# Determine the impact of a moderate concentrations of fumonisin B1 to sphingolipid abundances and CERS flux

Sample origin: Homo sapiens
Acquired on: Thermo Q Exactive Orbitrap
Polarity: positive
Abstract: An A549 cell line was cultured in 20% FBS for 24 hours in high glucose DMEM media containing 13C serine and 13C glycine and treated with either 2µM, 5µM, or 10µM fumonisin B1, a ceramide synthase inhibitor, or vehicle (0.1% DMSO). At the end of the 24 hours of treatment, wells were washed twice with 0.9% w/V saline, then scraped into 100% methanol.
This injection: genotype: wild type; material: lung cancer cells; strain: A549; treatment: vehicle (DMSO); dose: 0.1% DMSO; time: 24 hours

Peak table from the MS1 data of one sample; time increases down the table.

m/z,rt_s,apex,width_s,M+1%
1592.093,667,1.8e5,3,133
724.321,668,8.8e5,5,41
803.557,668,8.5e5,6,-
1668.129,668,4.8e5,8,-
1595.104,668,2.9e5,5,-
1695.149,668,2.3e5,3,-
807.302,668,2.3e5,3,-
1690.110,668,2.3e5,5,-
809.573,668,2.0e6,13,30
776.543,668,2.0e6,6,62
923.638,668,1.9e6,5,47
776.297,668,1.9e6,5,35
564.429,668,8.7e5,4,29
794.560,668,4.9e5,15,-
750.564,668,4.2e5,6,-
1633.117,668,2.6e5,7,-
938.612,668,2.4e5,3,-
601.519,668,2.1e5,8,-
801.535,669,7.4e5,5,-
516.426,669,5.0e5,6,40
758.286,669,4.9e5,5,43
821.565,669,4.5e5,8,-
813.575,669,4.5e5,3,71
355.284,669,2.4e5,3,-
1621.121,669,2.2e5,8,-
798.279,669,1.7e5,3,-
891.301,669,6.1e5,6,-
923.291,669,3.7e5,13,84
788.297,669,3.7e5,5,-
678.543,669,2.8e5,6,-
798.525,669,2.6e5,5,-
589.555,669,2.6e5,6,-
1691.115,669,2.4e5,8,-
625.519,669,2.3e5,8,-
749.543,669,1.9e5,3,-
740.520,670,2.0e6,7,41
914.612,670,1.6e6,5,64
838.559,670,8.2e5,6,-
874.275,670,6.4e5,5,-
1464.894,670,4.9e5,6,107
642.553,670,4.7e5,15,-
1572.114,670,3.3e5,7,-
791.307,670,3.2e5,5,-
827.539,670,3.2e5,5,-
1486.877,670,3.0e5,2,-
700.235,670,2.6e5,4,-
757.330,670,2.3e5,4,-
563.540,670,1.9e5,4,-
437.435,670,1.6e5,6,-
790.563,670,1.2e6,3,-
595.560,670,6.3e5,5,-
503.431,670,4.3e5,16,-
901.580,670,3.3e5,7,85
762.543,670,2.4e5,5,-
768.579,671,1.6e6,4,43
762.507,671,1.1e6,6,48
1670.136,671,4.3e5,8,-
1481.923,671,3.9e5,5,116
1454.104,671,2.4e5,3,-
1449.072,671,2.1e5,3,-
812.572,671,2.0e5,3,-
778.535,671,1.5e6,8,-
617.550,671,9.8e5,8,44
691.575,671,8.9e5,4,46
734.569,671,8.2e5,5,68
764.293,671,6.2e5,4,-
1675.182,671,4.7e5,3,-
853.572,671,3.2e5,3,-
750.507,671,2.4e5,3,-
1441.098,671,2.3e5,4,98
878.569,672,1.4e6,4,63
894.606,672,6.6e5,4,45
1504.119,672,4.5e5,4,-
802.369,672,4.5e5,3,-
1795.175,672,3.5e5,3,-
1494.129,672,2.9e5,3,-
829.569,672,2.5e5,3,-
761.344,672,2.4e5,2,-
636.496,672,1.2e6,6,44
1471.148,672,1.1e6,3,87
1615.133,672,4.8e5,6,-
378.212,672,3.2e5,12,-
1592.147,673,1.8e6,5,103
1426.137,673,1.2e6,3,88
1590.131,673,4.6e5,4,123
1421.106,674,1.5e6,4,118
540.503,674,1.3e6,5,49
741.531,674,1.1e6,5,-
685.565,674,1.1e6,5,54
688.528,674,7.4e5,7,46
1384.090,674,6.7e5,4,107
1511.139,674,5.4e5,3,-
712.526,674,3.6e5,7,-
750.544,674,3.0e5,8,-
680.515,674,2.7e5,3,-
714.506,674,7.9e5,10,-
1520.135,674,6.1e5,5,81
1616.144,674,6.0e5,6,63
764.559,674,4.8e5,5,-
1459.122,675,1.7e6,4,89
